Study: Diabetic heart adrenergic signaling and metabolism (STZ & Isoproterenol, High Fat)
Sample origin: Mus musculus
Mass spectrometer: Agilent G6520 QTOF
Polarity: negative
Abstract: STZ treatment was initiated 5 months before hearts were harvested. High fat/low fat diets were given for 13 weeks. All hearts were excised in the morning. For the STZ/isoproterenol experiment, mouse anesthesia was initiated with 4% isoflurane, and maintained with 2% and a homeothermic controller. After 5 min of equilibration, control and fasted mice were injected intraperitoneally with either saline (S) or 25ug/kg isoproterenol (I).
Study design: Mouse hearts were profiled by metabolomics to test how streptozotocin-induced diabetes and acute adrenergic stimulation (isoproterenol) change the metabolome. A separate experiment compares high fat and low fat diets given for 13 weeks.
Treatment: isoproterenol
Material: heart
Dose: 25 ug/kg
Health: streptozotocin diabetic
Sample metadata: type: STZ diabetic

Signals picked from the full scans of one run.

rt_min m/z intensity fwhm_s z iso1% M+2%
8.79 228.148 1.1e4 12 1 17 -
8.79 1061.583 6.4e3 29 1 92 58
8.79 1188.093 5.9e3 27 2 91 -
8.81 876.062 3.7e4 36 1 25 -
8.81 374.020 1.9e4 41 - - -
8.81 999.075 1.8e4 34 1 35 44
8.81 1124.088 1.8e4 31 - - -
8.81 626.039 1.4e4 39 1 19 14
8.83 123.999 3.6e6 41 1 4 5
8.83 499.031 1.4e5 41 - - -
8.83 1126.085 9.8e3 33 1 35 -
8.84 750.055 2.1e4 38 - - -
8.84 79.952 8.5e3 37 - - -
8.86 1044.982 1.3e4 38 - - -
8.91 1197.585 5.2e3 37 - - -
8.96 1021.057 1.4e4 45 1 29 44
8.98 771.034 4.5e4 50 1 21 -
8.99 896.046 2.9e4 47 1 24 40
9.01 646.023 1.4e4 52 1 22 32
9.01 1146.069 8.4e3 43 1 47 -
9.04 773.032 1.5e4 50 1 20 18
9.06 521.012 6.4e4 54 1 15 21
9.06 957.567 1.8e4 67 1 61 -
9.06 190.044 7.3e3 11 1 10 -
9.08 396.001 1.0e4 54 1 12 -
9.08 1043.039 9.0e3 17 1 27 -
9.08 1168.051 5.2e3 16 1 36 48
9.09 118.044 5.1e3 47 - - -
9.11 793.017 2.4e4 14 1 24 32
9.11 918.028 1.3e4 15 1 30 39
9.11 668.006 7.4e3 13 1 19 30
9.13 166.008 7.4e4 10 - - -
9.13 1065.021 5.6e3 11 1 42 53
9.14 270.991 1.9e5 21 1 7 10
9.14 940.008 7.1e3 11 1 29 36
9.16 542.994 4.0e4 14 1 14 21
9.16 814.998 1.4e4 11 1 22 30
9.16 689.986 5.2e3 11 1 20 30
9.19 417.983 4.1e4 14 1 11 16
9.19 564.976 3.1e4 11 1 15 21
